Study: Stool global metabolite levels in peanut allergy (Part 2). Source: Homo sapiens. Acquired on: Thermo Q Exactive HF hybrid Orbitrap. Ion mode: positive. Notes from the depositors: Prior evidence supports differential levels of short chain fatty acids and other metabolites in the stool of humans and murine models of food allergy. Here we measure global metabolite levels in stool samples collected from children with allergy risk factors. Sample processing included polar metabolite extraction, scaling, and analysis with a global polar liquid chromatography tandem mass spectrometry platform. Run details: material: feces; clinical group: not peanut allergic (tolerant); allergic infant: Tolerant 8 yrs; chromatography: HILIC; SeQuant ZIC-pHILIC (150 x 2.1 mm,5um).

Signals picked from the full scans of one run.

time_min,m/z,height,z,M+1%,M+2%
9.20,77.9396,1.4e5,-,-,-
9.20,409.1807,1.4e5,-,-,-
9.22,274.0931,5.8e5,-,-,-
9.22,218.1571,4.6e5,-,-,-
9.22,425.1653,3.6e5,-,-,-
9.22,260.1229,3.1e5,-,-,-
9.22,220.0807,2.3e5,-,-,-
9.22,321.1644,1.9e5,-,-,-
9.22,250.1385,1.8e5,-,-,-
9.22,205.0904,1.7e5,-,-,-
9.22,204.1221,1.6e5,-,-,-
9.22,96.2211,1.6e5,-,-,-
9.22,107.8731,1.5e5,-,-,-
9.22,216.0969,1.5e5,-,-,-
9.22,184.4722,1.4e5,-,-,-
9.25,425.1609,4.9e5,-,-,-
9.25,114.0918,4.1e5,-,-,-
9.25,133.5844,3.9e5,-,-,-
9.25,260.1255,2.8e5,-,-,-
9.25,177.0875,2.6e5,-,-,-
9.25,211.0703,2.1e5,-,-,-
9.25,164.0743,1.8e5,-,-,-
9.25,270.1184,1.4e5,-,-,-
9.27,116.1161,5.5e5,-,-,-
9.27,247.1108,3.1e5,-,-,-
9.27,174.1131,3.0e5,-,-,-
9.27,455.1853,2.9e5,-,-,-
9.27,216.0987,2.8e5,-,-,-
9.27,194.1016,2.8e5,-,-,-
9.27,278.1238,2.5e5,-,-,-
9.27,161.0814,2.2e5,-,-,-
9.27,88.0764,2.0e5,-,-,-
9.27,420.2065,1.8e5,-,-,-
9.27,247.1278,1.7e5,-,-,-
9.27,331.2223,1.5e5,-,-,-
9.27,334.1597,1.5e5,-,-,-
9.29,219.1349,5.8e5,-,-,-
9.29,303.1536,4.5e5,-,-,-
9.29,157.0975,3.7e5,-,-,-
9.29,220.0826,3.4e5,-,-,-
9.29,198.1974,2.5e5,-,-,-
9.29,211.0724,2.4e5,-,-,-
9.29,228.0324,1.9e5,-,-,-
9.29,286.1284,1.9e5,-,-,-
9.29,254.1500,1.8e5,-,-,-
9.29,187.1080,1.7e5,-,-,-
9.31,203.1392,5.0e5,-,-,-
9.31,116.0557,4.0e5,-,-,-
9.31,169.0976,3.5e5,-,-,-
9.31,262.1272,2.8e5,-,-,-
9.31,218.1126,2.8e5,-,-,-
9.31,75.0762,2.4e5,-,-,-
9.31,260.1127,1.9e5,-,-,-
9.34,116.3687,7.8e5,-,-,-
9.34,116.0262,5.6e5,-,-,-
9.34,149.1005,3.0e5,-,-,-
9.34,194.1031,3.0e5,-,-,-
9.34,116.0220,2.9e5,-,-,-
9.34,116.1035,2.9e5,-,-,-
9.34,177.0876,2.0e5,-,-,-
9.34,279.1002,2.0e5,-,-,-
9.36,116.0836,8.5e5,-,-,-
9.36,116.0568,5.5e5,-,-,-
9.36,303.1567,4.5e5,1,20,-
9.36,119.0787,2.7e5,-,-,-
9.36,138.0531,2.1e5,-,-,-
9.36,77.9374,1.8e5,-,-,-
9.36,107.8706,1.4e5,-,-,-
9.38,232.1364,7.5e5,-,-,-
9.38,182.0932,7.2e5,-,-,-
9.38,224.0929,5.9e5,-,-,-
9.38,136.0760,5.7e5,-,-,-
9.38,160.0973,3.9e5,-,-,-
9.38,218.1143,2.9e5,-,-,-
9.38,237.1481,2.4e5,-,-,-
9.38,477.1679,2.3e5,-,-,-
9.38,122.0602,2.1e5,-,-,-
9.41,188.0924,4.4e5,-,-,-
9.41,337.1612,2.4e5,-,-,-
9.43,202.0703,5.4e5,-,-,-
9.43,224.0909,4.8e5,-,-,-
9.43,157.0978,4.7e5,-,-,-
9.43,327.1584,2.6e5,-,-,-
9.43,337.1588,2.1e5,-,-,-
9.43,234.1328,2.1e5,-,-,-
9.43,116.1002,2.0e5,-,-,-
9.46,202.0720,7.7e5,-,-,-
9.46,235.1814,7.4e5,-,-,-
9.46,135.1020,6.5e5,-,-,-
9.46,115.7971,4.5e5,-,-,-
9.46,146.1181,3.8e5,-,-,-
9.46,121.0815,3.7e5,-,-,-
9.46,166.0867,3.4e5,-,-,-
9.46,190.1263,2.9e5,-,-,-
9.46,123.0406,2.5e5,-,-,-
9.46,171.1493,1.3e5,-,-,-
9.48,116.3459,4.1e5,-,-,-
9.48,211.1055,3.1e5,-,-,-
9.48,204.0986,2.4e5,-,-,-
9.48,477.1719,2.1e5,-,-,-
9.48,267.1350,2.0e5,-,-,-
9.48,75.0764,1.9e5,-,-,-
9.48,122.1089,1.8e5,-,-,-
9.50,204.1230,4.4e5,-,-,-
9.50,349.1125,3.1e5,-,-,-
9.50,423.1468,2.7e5,-,-,-
9.50,354.2845,1.7e5,-,-,-
9.52,182.0362,5.9e5,-,-,-
9.52,219.1331,5.8e5,-,-,-
9.52,196.0602,4.9e5,-,-,-
9.52,157.0977,4.5e5,-,-,-
9.52,270.0963,2.9e5,-,-,-
9.52,360.2001,2.4e5,-,-,-
9.52,150.0764,2.1e5,-,-,-
9.52,213.1234,2.0e5,-,-,-
9.52,115.6812,2.0e5,-,-,-
9.52,269.1481,1.6e5,-,-,-
9.52,297.1440,1.6e5,1,33,-
9.52,116.4630,1.6e5,-,-,-
9.55,182.1253,7.2e5,-,-,-
9.55,210.0756,5.7e5,-,-,-
9.55,204.1242,4.2e5,-,-,-
9.55,156.0662,3.4e5,-,-,-
9.55,262.1275,2.8e5,-,-,-
9.55,321.2015,2.6e5,-,-,-
9.55,262.1298,2.5e5,-,-,-
9.55,248.1132,2.4e5,-,-,-
9.55,143.0707,2.2e5,-,-,-
9.55,267.1188,2.0e5,-,-,-
9.55,182.0456,2.0e5,-,-,-
9.55,211.1064,1.6e5,-,-,-
9.55,230.1150,1.5e5,-,-,-
9.58,162.0766,6.0e5,-,-,-
9.58,166.0586,5.0e5,-,-,-
9.58,262.1663,4.3e5,-,-,-
9.58,227.1291,4.3e5,-,-,-
9.58,245.1375,4.1e5,-,-,-
9.58,196.0614,3.6e5,-,-,-
9.58,169.0976,2.4e5,-,-,-
9.58,121.1016,2.2e5,-,-,-
9.58,219.1523,2.0e5,-,-,-
9.58,286.1877,1.8e5,-,-,-
9.58,209.1178,1.8e5,-,-,-
9.58,121.0652,1.7e5,-,-,-
9.58,156.0652,1.7e5,-,-,-
9.58,228.0864,1.5e5,-,-,-
9.60,218.1397,7.2e5,-,-,-
9.60,206.1032,4.6e5,-,-,-
9.60,349.1086,2.4e5,-,-,-
9.60,118.0655,2.3e5,-,-,-
9.60,270.0986,2.3e5,-,-,-
9.60,112.0874,1.6e5,-,-,-
9.63,178.1079,8.2e5,1,17,-
9.63,231.1713,6.9e5,-,-,-
9.63,147.0445,4.9e5,-,-,-
9.63,262.1640,4.8e5,-,-,-
9.63,210.0770,4.6e5,-,-,-
9.63,245.1397,3.9e5,-,-,-
9.63,259.1303,3.5e5,-,-,-
9.63,116.1164,3.4e5,-,-,-
9.63,318.1315,2.9e5,-,-,-
9.63,227.1271,2.6e5,-,-,-
9.63,214.1177,1.8e5,-,-,-
9.63,181.4985,1.7e5,-,-,-
9.63,280.1387,1.6e5,-,-,-
9.63,267.1216,1.6e5,-,-,-
9.63,213.1244,1.5e5,-,-,-
9.63,103.1236,1.5e5,-,-,-
9.63,426.2116,1.4e5,-,-,-
9.63,230.1128,1.4e5,-,-,-
9.63,182.6671,1.4e5,-,-,-
9.66,252.1091,7.9e5,1,7,70
9.66,143.0820,7.9e5,-,-,-
9.66,182.0379,7.3e5,-,-,-
9.66,252.1067,7.3e5,1,8,76
9.66,91.0549,4.5e5,-,-,-
9.66,202.0831,3.8e5,-,-,-
9.66,256.1365,3.7e5,-,-,-
9.66,256.0828,3.6e5,-,-,-
9.66,225.0881,2.6e5,-,-,-
9.66,80.0374,2.4e5,-,-,-
9.66,236.1141,2.2e5,-,-,-
9.66,250.1295,2.2e5,-,-,-
9.66,318.1280,2.2e5,-,-,-
9.66,241.1171,1.9e5,-,-,-
9.66,506.1866,1.8e5,-,-,-
9.66,213.0983,1.7e5,-,-,-
9.66,157.0979,1.6e5,-,-,-
9.66,259.0942,1.6e5,-,-,-
9.66,191.1062,1.6e5,-,-,-
9.66,317.2165,1.5e5,-,-,-
9.66,227.1030,1.3e5,-,-,-
9.66,107.8797,1.3e5,-,-,-
9.68,184.0853,4.2e5,-,-,-
9.68,256.0803,4.0e5,-,-,-
9.68,274.0907,3.9e5,-,-,-
9.68,277.0909,3.0e5,-,-,-
9.68,214.1193,2.9e5,-,-,-
9.68,189.0874,2.4e5,-,-,-
9.68,259.1278,2.4e5,-,-,-
9.68,317.0828,2.3e5,-,-,-
9.68,273.1151,2.3e5,-,-,-
9.68,184.0609,2.3e5,-,-,-
9.68,225.0865,2.2e5,-,-,-
9.68,310.1513,2.2e5,-,-,-
9.68,258.1462,2.1e5,-,-,-
9.68,146.9809,1.8e5,-,-,-
9.68,241.1196,1.8e5,-,-,-
9.68,290.1229,1.5e5,-,-,-
9.68,260.0763,1.4e5,-,-,-
9.70,235.1796,7.8e5,-,-,-
9.70,247.1301,7.5e5,1,7,-
9.70,245.1508,7.1e5,-,-,-
9.70,231.1693,4.1e5,-,-,-
9.70,214.0719,3.3e5,-,-,-
9.70,155.0455,3.2e5,-,-,-
9.70,310.1480,3.0e5,-,-,-
9.70,258.0984,2.9e5,-,-,-
9.70,205.0898,2.8e5,-,-,-
9.70,317.0860,2.4e5,-,-,-
9.70,247.0785,2.3e5,-,-,-
9.70,308.1358,2.2e5,-,-,-
9.70,258.1436,2.2e5,-,-,-
9.70,347.0969,2.1e5,-,-,-
9.70,223.0998,2.1e5,-,-,-
9.70,314.0833,2.0e5,-,-,-
9.70,116.0584,1.8e5,-,-,-
9.70,278.1246,1.7e5,-,-,-
9.70,205.0822,1.5e5,-,-,-
9.70,197.1289,1.5e5,-,-,-
9.70,170.0566,1.4e5,-,-,-
9.73,247.1278,6.7e5,1,7,-
9.73,254.1011,4.4e5,-,-,-
9.73,178.1080,4.1e5,-,-,-
9.73,214.0704,3.8e5,-,-,-
9.73,190.0498,3.2e5,-,-,-
9.73,304.1519,3.0e5,-,-,-
9.73,289.1487,2.3e5,-,-,-
9.73,201.0871,2.3e5,-,-,-
9.73,312.1270,2.1e5,-,-,-
9.73,202.0817,2.1e5,-,-,-
9.73,302.1337,1.7e5,-,-,-
9.73,160.1085,1.7e5,-,-,-
9.73,286.1414,1.6e5,-,-,-
9.73,343.1425,1.4e5,-,-,-
9.75,116.0942,8.1e5,-,-,-
9.75,304.1487,4.0e5,-,-,-
9.75,242.1149,3.8e5,-,-,-
9.75,288.2046,2.9e5,-,-,-
9.75,275.1222,2.8e5,-,-,-
9.75,190.0481,2.8e5,-,-,-
9.75,232.1169,2.6e5,-,-,-
9.75,190.7675,2.4e5,-,-,-
9.75,228.0970,2.2e5,-,-,-
9.75,234.0962,2.1e5,-,-,-
9.75,236.1117,2.0e5,-,-,-
9.75,211.0711,2.0e5,-,-,-
9.75,133.0975,1.8e5,-,-,-
9.75,288.1203,1.7e5,-,-,-
9.75,118.0776,1.5e5,-,-,-
9.75,145.1339,1.4e5,-,-,-
9.78,144.1389,8.3e5,-,-,-
9.78,245.1486,7.3e5,-,-,-
9.78,198.0874,6.2e5,-,-,-
9.78,247.1643,4.8e5,-,-,-
9.78,186.0765,4.7e5,-,-,-
9.78,166.0866,4.2e5,-,-,-
9.78,213.0987,3.4e5,-,-,-
9.78,242.1125,3.2e5,-,-,-
9.78,289.1519,3.0e5,-,-,-
9.78,275.1250,3.0e5,-,-,-
9.78,161.0925,2.7e5,-,-,-
9.78,144.9826,2.4e5,-,-,-
9.78,232.1190,2.4e5,-,-,-
9.78,211.0721,2.4e5,-,-,-
9.78,312.1305,2.3e5,-,-,-
9.78,256.0920,2.2e5,-,-,-
9.78,286.1888,2.1e5,-,-,-
9.78,371.1468,2.1e5,-,-,-
9.78,188.0927,2.0e5,-,-,-
9.78,344.1571,2.0e5,-,-,-
9.78,250.1269,2.0e5,-,-,-
9.78,184.0608,1.9e5,-,-,-
9.78,260.1141,1.9e5,-,-,-
9.78,300.3376,1.9e5,-,-,-
9.78,170.0928,1.8e5,-,-,-
9.78,201.1239,1.8e5,-,-,-
9.78,158.0816,1.7e5,-,-,-
9.78,303.1180,1.6e5,-,-,-
9.78,299.1230,1.6e5,-,-,-
9.78,193.0702,1.5e5,-,-,-
9.78,267.0975,1.4e5,-,-,-
9.78,202.1076,1.4e5,-,-,-
9.80,245.1122,6.9e5,-,-,-
9.80,342.1414,4.9e5,-,-,-
9.80,300.3444,4.5e5,-,-,-
9.80,189.5220,4.3e5,-,-,-
9.80,190.7693,3.8e5,-,-,-
9.80,169.0976,3.4e5,-,-,-
9.80,288.2016,3.4e5,-,-,-
9.80,277.0880,2.8e5,-,-,-
9.80,175.0606,2.7e5,-,-,-
9.80,240.0857,2.6e5,-,-,-
9.80,80.0633,2.3e5,-,-,-
9.80,371.1428,2.3e5,-,-,-
9.80,317.2198,2.1e5,-,-,-
9.80,323.1813,2.1e5,-,-,-
9.80,191.1106,1.9e5,-,-,-
9.80,190.7206,1.8e5,-,-,-
9.80,103.1236,1.8e5,-,-,-
9.80,189.5700,1.8e5,-,-,-
9.80,138.0552,1.8e5,-,-,-
9.80,288.1189,1.7e5,-,-,-
9.80,296.1334,1.7e5,-,-,-
9.80,180.1599,1.4e5,-,-,-
9.83,260.1957,5.6e5,-,-,-
9.83,247.1665,5.1e5,-,-,-
9.83,143.0819,3.9e5,-,-,-
9.83,190.2386,3.2e5,-,-,-
9.83,163.0717,3.1e5,-,-,-
9.83,210.0969,3.1e5,-,-,-
9.83,80.0371,2.5e5,-,-,-
9.83,234.1346,2.4e5,-,-,-
9.83,196.0818,2.4e5,-,-,-
9.83,138.0554,2.1e5,-,-,-
9.83,203.0906,1.9e5,-,-,-
9.83,190.1754,1.9e5,-,-,-
9.83,274.1083,1.8e5,-,-,-
9.83,310.1269,1.8e5,-,-,-
9.83,246.0970,1.8e5,-,-,-
9.83,205.0502,1.6e5,-,-,-
9.83,228.0989,1.6e5,-,-,-
9.83,266.1245,1.6e5,-,-,-
9.83,145.0613,1.5e5,-,-,-
9.83,172.0719,1.4e5,-,-,-
9.83,302.1361,1.4e5,-,-,-
9.83,238.1275,1.4e5,-,-,-
9.86,160.0608,7.1e5,-,-,-
9.86,244.0802,6.6e5,-,-,-
9.86,240.0876,2.7e5,-,-,-
9.86,146.1484,2.3e5,-,-,-
9.86,294.1197,2.0e5,-,-,-
9.86,244.1167,1.5e5,-,-,-
9.86,203.0922,1.5e5,-,-,-
9.88,203.1034,3.4e5,-,-,-
9.88,306.1359,3.1e5,-,-,-
9.88,139.0183,2.8e5,-,-,-
9.88,143.0454,2.6e5,-,-,-
9.88,159.0446,2.4e5,-,-,-
9.88,185.0812,2.0e5,-,-,-
9.88,423.1494,2.0e5,-,-,-
9.88,290.1332,2.0e5,-,-,-
9.88,292.1484,1.8e5,-,-,-
9.88,215.0535,1.8e5,-,-,-
9.88,319.0988,1.6e5,-,-,-
9.88,144.0658,1.6e5,-,-,-
9.88,239.1025,1.6e5,-,-,-
9.88,173.0425,1.6e5,-,-,-
9.88,293.1717,1.3e5,-,-,-
9.90,231.1349,6.9e5,-,-,-
9.90,260.1980,4.8e5,1,13,-
9.90,318.1642,3.6e5,-,-,-
9.90,418.1904,3.6e5,-,-,-
9.90,250.1296,2.2e5,-,-,-
9.90,260.1113,2.2e5,-,-,-
9.90,201.0875,2.2e5,-,-,-
9.90,344.1533,1.9e5,-,-,-
9.90,287.1228,1.7e5,-,-,-
9.90,234.0760,1.5e5,-,-,-
9.93,220.1188,4.7e5,-,-,-
9.93,248.1141,4.6e5,-,-,-
9.93,318.1674,3.4e5,-,-,-
9.93,160.1692,2.5e5,-,-,-
9.93,214.0917,2.3e5,-,-,-
9.93,327.1176,2.1e5,-,-,-
9.93,146.0543,1.8e5,-,-,-
9.93,205.0491,1.7e5,-,-,-
9.93,210.1123,1.4e5,-,-,-
9.93,266.1222,1.4e5,-,-,-
9.95,166.0931,6.3e5,-,-,-
9.95,166.0156,6.1e5,-,-,-
9.95,147.1150,4.6e5,-,-,-
9.95,150.0589,4.3e5,-,-,-
9.95,210.0796,4.1e5,-,-,-
9.95,248.1116,4.0e5,-,-,-
9.95,102.0555,3.9e5,-,-,-
9.95,159.1131,3.2e5,-,-,-
9.95,145.6985,3.1e5,-,-,-
9.95,146.5388,2.8e5,-,-,-
9.95,230.1033,2.8e5,-,-,-
9.95,163.1331,2.3e5,-,-,-
9.95,164.0674,2.3e5,-,-,-
9.95,272.1322,2.3e5,-,-,-
9.95,180.0768,2.2e5,-,-,-
9.95,327.1392,2.1e5,-,-,-
9.95,234.0779,2.0e5,-,-,-
9.95,214.0900,1.8e5,-,-,-
9.95,147.0849,1.8e5,-,-,-
9.95,268.0911,1.8e5,-,-,-
9.95,292.1516,1.7e5,-,-,-
